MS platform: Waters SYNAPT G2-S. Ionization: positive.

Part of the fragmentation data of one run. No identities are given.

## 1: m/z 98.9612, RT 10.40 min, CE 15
{"mass": [86.6373,87.6483,95.0167], "ab": [999,143,214]}

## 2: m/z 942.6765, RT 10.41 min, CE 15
{"mass": [63.0051,71.0495,118.1000,131.9159,153.0880,253.8976,293.8906,721.6713,748.5721,773.9335,822.5278,832.4639,833.9190,837.7767,841.6249,844.4416,853.8994,859.5545,859.9637,861.0933,861.5872,864.9426,865.3441,872.7234,873.3594,880.4788,885.6764,885.8031,886.3670,898.3660,902.5564,914.6538,926.4825,926.8573,932.6219,935.9662], "ab": [948,421,527,249,392,243,340,207,382,241,343,171,164,999,273,165,753,163,729,317,188,240,260,179,341,426,258,587,240,279,229,178,390,270,213,163]}

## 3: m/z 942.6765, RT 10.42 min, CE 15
{"mass": [72.0811,121.9022,129.1017,173.1292,199.1097,567.2607,572.8332,641.3438,646.4870,654.6473,688.3594,697.8696,726.6840,747.9339,754.0788,762.5538,767.2516,773.4319,777.5909,781.8673,795.0986,796.1695,815.1937,824.2426,844.7274,869.9669,872.7323,880.8741,884.7089,896.2560,906.8104,916.2903,924.5043,928.2813,934.1168,939.4381], "ab": [65,999,67,61,59,80,60,62,155,61,59,89,70,133,98,119,55,81,69,69,179,85,114,73,71,76,273,149,60,77,59,121,128,122,164,65]}

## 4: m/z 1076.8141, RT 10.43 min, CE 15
{"mass": [74.9273,765.1754,775.3092,842.7466,846.4503,858.9880,890.4597,901.1589,901.3173,917.6491,918.8992,930.4250,942.4669,946.8978,948.6199,951.1884,957.1599,958.1856,959.3138,973.9386,988.1062,998.7200,1001.5372,1016.2986,1019.9106,1021.5616,1031.3516,1035.1166,1043.5476,1053.2806,1054.1384,1054.5873,1060.8971,1065.8472,1068.9828,1074.1914], "ab": [335,503,518,355,316,287,472,436,555,570,528,469,887,340,361,389,407,291,522,750,779,465,999,730,531,294,310,487,690,385,443,479,298,299,335,482]}

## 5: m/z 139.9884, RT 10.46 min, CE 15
{"mass": [90.0410,98.9632,100.9561,118.9653], "ab": [537,333,999,795]}

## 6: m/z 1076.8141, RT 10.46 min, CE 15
{"mass": [159.0920,184.0740,197.1329,288.1048,351.1433,471.2273,508.2803,516.7806,574.2935,588.7980,592.7936,601.5087,601.7496,608.8219,623.3087,625.2437,628.3099,678.8715,693.7729,718.8677,743.8933,783.5218,806.9193,823.4442,841.0789,848.7654,853.9598,912.0549,961.4193,963.8334,978.7123,1003.0016,1020.2625,1049.0535,1059.8250,1069.0405], "ab": [224,230,291,285,272,424,194,272,224,279,218,236,218,478,212,242,206,248,224,200,999,188,224,406,188,478,200,188,188,515,684,254,520,605,478,272]}

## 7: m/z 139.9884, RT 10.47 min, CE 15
{"mass": [80.9731,98.9616,113.9990], "ab": [227,999,409]}

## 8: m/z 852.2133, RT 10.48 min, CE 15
{"mass": [55.0710,59.9753,74.8783,83.1197,86.9702,103.9888,137.0744,148.0771,149.9852,156.8622,190.1555,192.0065,285.0994,298.2226,455.9584,579.8672,661.9793,680.2651,688.9296,718.7274,736.3159,757.5403,775.4779,790.7726,793.3484,795.2593,804.0969,807.4946,814.7364,819.0547,822.9656,827.4181,830.9263,831.9884,833.8555,849.6383], "ab": [157,132,183,125,313,137,316,158,286,211,130,197,224,306,149,166,138,217,189,212,150,223,135,159,482,793,194,461,237,999,267,244,137,349,292,316]}

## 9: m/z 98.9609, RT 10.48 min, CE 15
{"mass": [52.4633,70.4574], "ab": [999,899]}

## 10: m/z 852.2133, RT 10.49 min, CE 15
{"mass": [129.1023,138.0705,204.0814,243.1330,276.1337,375.1642,445.7986,465.4002,561.8022,587.2822,601.4318,621.7126,652.1199,672.7336,683.9174,686.7072,691.2868,705.4891,707.4048,715.8788,723.8060,731.3503,747.3686,771.3325,780.0762,789.5738,802.2015,802.4927,806.6671,816.9773,824.4537,825.7328,838.1274,838.2816,842.7822,848.9738], "ab": [308,317,303,201,299,205,254,277,241,219,392,531,464,272,459,263,232,317,437,259,201,281,201,406,923,370,999,201,401,968,602,321,290,201,201,580]}

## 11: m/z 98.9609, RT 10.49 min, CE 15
{"mass": [85.5889,88.5385], "ab": [999,56]}

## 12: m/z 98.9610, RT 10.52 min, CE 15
{"mass": [55.4957,56.9823,66.5969,88.1906], "ab": [696,999,167,232]}

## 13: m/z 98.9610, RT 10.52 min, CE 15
{"mass": [85.3849], "ab": [999]}

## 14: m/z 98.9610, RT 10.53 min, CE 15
{"mass": [51.0186,55.9584,58.9548,59.9570,61.0834,63.0339,63.0795,64.9801,66.0581,70.9721,73.0628,74.0864,80.9133,83.8740,86.9336,91.0100,94.8872], "ab": [204,147,999,834,182,82,313,925,91,751,135,70,104,274,70,221,100]}

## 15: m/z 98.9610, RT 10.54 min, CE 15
{"mass": [75.3916], "ab": [999]}

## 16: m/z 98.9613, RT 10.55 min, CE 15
{"mass": [52.0249,53.0015,55.0598,58.9574,58.9719,59.0499,63.0785,63.8846,64.0148,66.9183,68.8825,70.8832,73.1053,77.0050,78.0069,79.9214,91.8970,96.0808], "ab": [351,89,104,274,999,52,63,422,185,66,78,122,110,244,55,126,55,148]}

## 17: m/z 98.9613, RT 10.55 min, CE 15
{"mass": [51.6537,86.9615,95.8870], "ab": [999,575,787]}

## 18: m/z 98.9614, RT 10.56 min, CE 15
{"mass": [52.0491,54.9103,54.9695,55.9273,57.0259,69.9947,71.9642,78.0467,82.9567,94.9129], "ab": [999,281,54,343,420,108,96,181,131,633]}

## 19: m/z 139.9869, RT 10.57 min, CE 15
{"mass": [80.0517,98.9632,99.9626,105.8603,137.0290], "ab": [111,49,79,999,98]}

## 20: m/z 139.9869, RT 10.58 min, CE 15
{"mass": [88.6308,90.0689,98.9599,100.2535], "ab": [805,999,721,500]}

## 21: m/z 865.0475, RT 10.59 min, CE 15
{"mass": [61.8956,70.9279,73.9315,116.9604,138.1626,144.0937,146.1213,151.9766,159.8977,191.0403,243.1398,289.9715,304.6903,725.2778,735.9027,747.9604,753.4120,765.4243,777.0187,798.4450,803.5871,804.1588,812.5529,813.1138,816.9120,821.5941,822.6870,827.2424,828.1926,831.3214,835.1446,840.4733,841.4779,842.2385,844.4217,857.7877], "ab": [225,293,372,218,401,529,210,295,247,249,377,376,310,220,282,246,587,266,463,224,220,224,547,482,416,763,235,999,263,303,456,247,406,378,598,247]}

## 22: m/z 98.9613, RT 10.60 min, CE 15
{"mass": [80.5455], "ab": [999]}

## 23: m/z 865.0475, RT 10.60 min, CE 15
{"mass": [73.1072,120.0779,301.1543,316.1742,323.1388,435.7442,454.3148,481.2826,527.2385,534.7736,540.0668,560.7767,623.3359,659.0856,669.5604,676.4908,677.0358,696.4105,739.3516,752.6092,755.7032,758.1741,761.0754,764.8577,774.3694,777.3935,793.2834,797.7744,825.2191,828.8049,833.4672,846.6490,853.7693,854.4489,858.3927,862.9350], "ab": [999,142,139,142,170,136,315,145,188,191,379,230,148,182,148,239,151,239,142,170,351,236,224,166,154,257,430,209,245,324,142,157,154,218,139,170]}

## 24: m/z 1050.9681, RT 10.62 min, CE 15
{"mass": [157.9386,283.2082,843.1147,857.8012,863.0464,868.1237,892.4798,914.1638,918.4379,923.1426,924.8580,925.4456,939.7924,941.0553,945.7743,948.4465,953.2590,955.2147,961.7687,971.5950,979.5339,985.4695,986.1422,996.9285,1002.1944,1002.6249,1005.2424,1013.0054,1014.9659,1017.8135,1021.0264,1027.9705,1031.0574,1032.1854,1038.4623,1041.1339], "ab": [530,362,357,679,383,429,471,755,295,965,374,493,482,430,321,339,426,298,419,970,391,706,821,612,864,300,886,476,999,593,344,866,769,467,331,462]}

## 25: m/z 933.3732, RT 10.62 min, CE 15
{"mass": [125.1052,306.1385,310.0953,321.0760,480.2812,543.9854,549.2614,611.4540,615.3398,628.3785,646.1122,651.3886,679.4319,687.7479,688.6213,742.7222,766.7646,782.9078,798.3555,815.0768,817.4257,823.4055,825.0063,828.8331,839.4191,853.0040,875.1654,886.6843,889.1282,889.4940,895.4395,896.6242,898.9319,919.1262,929.4520,929.5776], "ab": [235,364,186,263,222,202,671,186,226,303,336,287,190,437,255,255,202,243,194,194,218,194,562,469,999,218,202,757,324,226,303,222,340,368,457,340]}

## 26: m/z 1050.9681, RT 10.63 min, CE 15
{"mass": [176.1938,211.1110,333.1106,361.0856,434.1429,494.1823,514.2562,613.0945,615.5903,641.5452,687.7499,708.7241,744.2994,754.5220,808.4196,816.1342,820.4330,835.4648,858.4728,872.7823,896.7215,908.1082,945.8016,946.8398,950.7147,956.5157,967.0370,994.9185,1009.0467,1015.7994,1022.7064,1035.7014,1038.5439,1042.9790,1047.0862,1048.9492], "ab": [320,102,999,502,84,107,100,84,127,119,237,86,143,98,82,121,84,102,135,267,269,80,92,121,98,82,219,80,187,145,82,117,175,88,90,121]}

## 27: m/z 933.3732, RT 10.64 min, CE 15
{"mass": [84.0808,148.8990,210.0879,267.1042,373.9608,384.3361,397.2154,404.1816,485.7435,535.5581,565.9432,629.2612,633.2181,652.5330,663.6418,673.1239,679.8557,681.3910,704.6304,705.8992,727.3935,739.3399,760.0848,762.7142,768.4026,768.4313,815.5881,830.4951,854.4105,868.4589,874.6717,876.3298,879.8018,906.9407,920.2017,930.8915], "ab": [235,310,219,244,190,248,202,206,210,586,210,231,776,223,206,227,202,318,248,260,367,206,388,648,632,227,537,256,223,339,219,999,231,268,487,219]}

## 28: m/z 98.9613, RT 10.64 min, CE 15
{"mass": [53.3621], "ab": [999]}

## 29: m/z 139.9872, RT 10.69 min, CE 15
{"mass": [98.9609], "ab": [999]}

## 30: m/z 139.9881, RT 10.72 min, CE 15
{"mass": [98.9621], "ab": [999]}
